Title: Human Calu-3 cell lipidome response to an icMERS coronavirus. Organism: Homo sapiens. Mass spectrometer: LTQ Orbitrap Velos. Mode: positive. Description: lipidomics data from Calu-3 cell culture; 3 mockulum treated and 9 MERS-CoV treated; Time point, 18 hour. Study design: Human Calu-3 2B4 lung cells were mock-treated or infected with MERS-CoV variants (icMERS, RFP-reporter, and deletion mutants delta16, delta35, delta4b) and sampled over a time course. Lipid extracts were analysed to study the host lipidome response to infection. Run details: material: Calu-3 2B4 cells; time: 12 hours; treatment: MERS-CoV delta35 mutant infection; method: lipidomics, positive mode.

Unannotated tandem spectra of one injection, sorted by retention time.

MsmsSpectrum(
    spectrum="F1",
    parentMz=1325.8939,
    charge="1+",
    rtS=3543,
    mass=np.array([439.3677, 440.3792, 495.3593, 496.3806, 497.3764, 551.4054, 552.4604, 553.4803, 607.5065, 608.5311, 609.5720, 663.6255, 664.6147, 665.5956]),
    intensity=np.array([5, 6, 29, 26, 11, 20, 27, 8, 18, 32, 17, 56, 100, 58])
)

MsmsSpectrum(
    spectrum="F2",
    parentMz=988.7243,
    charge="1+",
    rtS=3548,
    mass=np.array([282.1820, 352.2742, 390.2021, 646.8516, 664.9360, 788.8906, 790.8051, 806.7324, 826.8008, 852.8865, 888.9577, 927.2065, 928.9208, 970.8033]),
    intensity=np.array([5, 5, 9, 25, 5, 7, 6, 11, 10, 6, 6, 5, 25, 100])
)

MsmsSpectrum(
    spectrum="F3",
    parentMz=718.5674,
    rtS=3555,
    mass=np.array([184.0735, 339.2899, 340.2933, 341.2959, 718.5746]),
    intensity=np.array([100, 10, 16, 10, 5])
)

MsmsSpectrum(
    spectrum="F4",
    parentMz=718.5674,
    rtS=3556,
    mass=np.array([184.0503, 339.3328, 340.3530, 341.3593, 365.3334, 378.3508, 379.3408, 380.3180, 392.3718, 393.3636, 394.3438, 577.6526, 699.6960, 700.6634]),
    intensity=np.array([59, 18, 27, 13, 11, 82, 100, 44, 18, 24, 12, 34, 16, 28])
)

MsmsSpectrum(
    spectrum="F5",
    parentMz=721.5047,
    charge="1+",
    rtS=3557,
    mass=np.array([183.9854, 185.0320, 580.6540]),
    intensity=np.array([100, 8, 14])
)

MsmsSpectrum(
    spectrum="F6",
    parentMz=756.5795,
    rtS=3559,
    mass=np.array([146.9821, 184.0735, 363.2900, 364.2932, 365.2958, 392.2942, 393.2961, 394.2987, 615.5707, 697.5174]),
    intensity=np.array([5, 9, 56, 100, 64, 12, 18, 10, 8, 10])
)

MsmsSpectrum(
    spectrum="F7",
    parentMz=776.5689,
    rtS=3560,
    mass=np.array([120.9663, 164.0087, 184.0736, 185.0772, 307.3001, 385.2743, 465.2381, 613.5567, 635.5380, 733.5152, 734.5184]),
    intensity=np.array([8, 23, 100, 5, 4, 7, 6, 6, 11, 38, 12])
)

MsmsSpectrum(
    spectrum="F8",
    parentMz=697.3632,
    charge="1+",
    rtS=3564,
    mass=np.array([305.3209, 323.3298, 340.0230, 679.1214, 680.3006]),
    intensity=np.array([20, 100, 32, 7, 67])
)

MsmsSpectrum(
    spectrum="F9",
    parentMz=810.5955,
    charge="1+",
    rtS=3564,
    mass=np.array([146.9820, 184.0735, 467.2540, 605.5513, 606.5541, 627.5325, 628.5365, 751.5246, 810.6009]),
    intensity=np.array([100, 55, 6, 48, 6, 69, 9, 18, 6])
)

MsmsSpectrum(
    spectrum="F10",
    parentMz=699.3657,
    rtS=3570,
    mass=np.array([323.3415, 324.3790, 325.3586, 340.0763, 341.1325, 342.1181, 682.2715]),
    intensity=np.array([69, 33, 43, 17, 6, 19, 100])
)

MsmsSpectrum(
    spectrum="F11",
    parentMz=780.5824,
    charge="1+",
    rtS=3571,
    mass=np.array([387.4006, 388.3748, 389.3822, 390.3687, 392.3948, 393.3830, 394.3784, 418.4064, 420.3911, 421.3990, 639.6982, 721.6498, 761.7259, 762.6994]),
    intensity=np.array([22, 36, 20, 21, 84, 100, 39, 55, 14, 18, 96, 33, 16, 40])
)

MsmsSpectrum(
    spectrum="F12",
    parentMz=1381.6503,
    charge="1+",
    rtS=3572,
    mass=np.array([551.1853, 785.7083, 786.7080, 811.6603, 814.7098, 815.8192, 816.9679, 1015.7958, 1148.7266, 1320.4539, 1321.3820, 1322.2886, 1363.2678, 1364.2137]),
    intensity=np.array([5, 7, 12, 10, 100, 34, 7, 17, 6, 12, 13, 8, 7, 20])
)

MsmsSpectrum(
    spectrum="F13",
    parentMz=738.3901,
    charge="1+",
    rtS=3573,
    mass=np.array([294.3093, 295.3176, 378.2865, 400.2817, 695.5730, 720.6934]),
    intensity=np.array([12, 10, 8, 6, 100, 4])
)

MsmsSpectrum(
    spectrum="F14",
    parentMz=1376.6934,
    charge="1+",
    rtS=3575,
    mass=np.array([767.5105, 784.7152, 798.5928, 812.8575, 815.9351, 838.6195, 850.8613, 986.8549, 990.9240, 1013.1885, 1182.0441, 1253.3623, 1315.9139, 1358.8427]),
    intensity=np.array([48, 43, 55, 72, 48, 80, 64, 46, 40, 100, 42, 51, 49, 53])
)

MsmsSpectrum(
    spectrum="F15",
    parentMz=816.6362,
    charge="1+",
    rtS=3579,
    mass=np.array([184.0077, 185.0169, 186.0138, 631.6668, 693.5759, 757.6703, 773.6017]),
    intensity=np.array([100, 27, 9, 5, 7, 15, 6])
)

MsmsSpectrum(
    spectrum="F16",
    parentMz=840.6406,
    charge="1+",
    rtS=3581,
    mass=np.array([183.9929, 633.7374, 655.6163, 717.5404, 753.6403, 780.6155, 781.6368]),
    intensity=np.array([100, 4, 48, 5, 5, 5, 12])
)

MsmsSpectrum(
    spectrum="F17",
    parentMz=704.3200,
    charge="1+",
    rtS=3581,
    mass=np.array([183.9848, 185.0850, 313.2971, 327.1924, 339.3030, 340.3439, 364.2825, 365.2755, 366.2939, 378.3147, 392.2857, 563.6410, 685.7735, 686.6816]),
    intensity=np.array([77, 7, 9, 5, 24, 30, 88, 97, 65, 22, 26, 100, 27, 59])
)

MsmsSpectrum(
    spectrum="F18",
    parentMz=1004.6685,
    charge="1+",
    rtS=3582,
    mass=np.array([219.1032, 220.1722, 385.3101, 550.4615, 551.4768, 786.6268, 787.6618, 821.7160, 835.6884, 837.7245, 893.8052, 948.7836, 949.7902, 987.7136]),
    intensity=np.array([34, 14, 13, 15, 19, 15, 31, 11, 15, 15, 20, 18, 100, 26])
)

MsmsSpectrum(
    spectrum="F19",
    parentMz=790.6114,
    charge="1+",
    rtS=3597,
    mass=np.array([184.0242, 185.0338, 361.3342, 387.3480, 406.3837, 432.3998, 605.7158, 606.6743, 607.6715, 651.6777, 668.7311, 733.6500, 774.6702]),
    intensity=np.array([17, 5, 14, 39, 100, 83, 6, 7, 38, 17, 5, 14, 22])
)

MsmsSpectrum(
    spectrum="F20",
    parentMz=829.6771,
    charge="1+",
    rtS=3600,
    mass=np.array([183.9850, 630.6326, 644.7853, 667.7181, 688.6423, 769.9103, 770.6701, 786.6307, 811.7407, 812.4582]),
    intensity=np.array([100, 12, 4, 12, 5, 6, 5, 25, 35, 5])
)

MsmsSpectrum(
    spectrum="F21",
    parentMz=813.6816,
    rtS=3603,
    mass=np.array([184.0394, 207.9867, 606.7632, 628.6484, 726.6177, 753.6701, 754.7012, 771.6858, 795.9152]),
    intensity=np.array([100, 8, 6, 41, 6, 28, 11, 10, 6])
)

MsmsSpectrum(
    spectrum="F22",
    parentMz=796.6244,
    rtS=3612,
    mass=np.array([183.9980, 654.7903, 655.6652, 736.6441, 737.6260, 752.6426]),
    intensity=np.array([67, 7, 100, 34, 26, 5])
)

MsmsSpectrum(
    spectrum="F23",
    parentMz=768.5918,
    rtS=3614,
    mass=np.array([146.9821, 164.0087, 184.0736, 337.2743, 341.3056, 363.2899, 379.3212, 391.3211, 563.5405, 585.5244, 605.5518, 627.5289, 709.5153, 768.5906]),
    intensity=np.array([29, 15, 100, 10, 10, 28, 33, 10, 28, 14, 11, 31, 98, 26])
)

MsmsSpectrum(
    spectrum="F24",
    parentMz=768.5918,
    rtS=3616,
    mass=np.array([183.9874, 363.3214, 378.2948, 379.3445, 390.3059, 406.3616, 432.3483, 627.6106, 670.5681, 708.7058, 709.5717, 725.5913, 750.6581]),
    intensity=np.array([6, 5, 5, 7, 22, 17, 7, 80, 6, 8, 100, 11, 8])
)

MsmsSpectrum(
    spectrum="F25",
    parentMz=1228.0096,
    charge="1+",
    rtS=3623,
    mass=np.array([679.6718, 728.3313, 760.7313, 761.3746, 792.5114, 816.6902, 889.6395, 911.5933, 942.7889, 1153.9838, 1166.2050, 1168.1536, 1210.2867, 1211.1234]),
    intensity=np.array([8, 7, 100, 7, 6, 10, 8, 15, 7, 9, 9, 11, 14, 14])
)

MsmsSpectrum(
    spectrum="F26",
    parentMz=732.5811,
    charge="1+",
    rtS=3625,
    mass=np.array([95.0855, 184.0735, 266.2846, 267.2879, 339.2900, 340.2934, 341.2961, 364.2621, 365.2651, 366.2675, 367.3214, 368.3247, 369.3272, 393.2964]),
    intensity=np.array([5, 100, 6, 6, 21, 34, 20, 8, 11, 6, 41, 76, 55, 5])
)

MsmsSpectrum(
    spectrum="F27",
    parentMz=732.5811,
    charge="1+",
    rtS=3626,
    mass=np.array([184.0076, 339.2949, 340.3201, 341.2950, 364.3071, 365.2775, 366.2589, 367.3193, 368.3273, 369.3370, 392.3085, 393.3086, 394.3030, 714.6321]),
    intensity=np.array([16, 8, 11, 6, 73, 100, 52, 17, 34, 23, 30, 45, 27, 41])
)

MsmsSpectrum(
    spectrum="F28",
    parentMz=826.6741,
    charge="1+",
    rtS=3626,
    mass=np.array([120.9661, 164.0084, 184.0734, 185.0771, 186.0777, 222.0141, 487.2224, 685.5530, 783.5293]),
    intensity=np.array([5, 6, 100, 19, 7, 4, 5, 10, 9])
)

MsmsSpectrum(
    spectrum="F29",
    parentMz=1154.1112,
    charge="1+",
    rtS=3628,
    mass=np.array([587.6289, 588.6375, 589.6436]),
    intensity=np.array([60, 100, 53])
)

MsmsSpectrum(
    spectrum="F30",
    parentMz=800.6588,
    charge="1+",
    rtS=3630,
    mass=np.array([183.9788, 184.9807, 185.9951, 620.6265, 658.7176, 659.6303, 757.5385, 782.7167, 800.6486]),
    intensity=np.array([100, 16, 4, 5, 5, 35, 13, 24, 9])
)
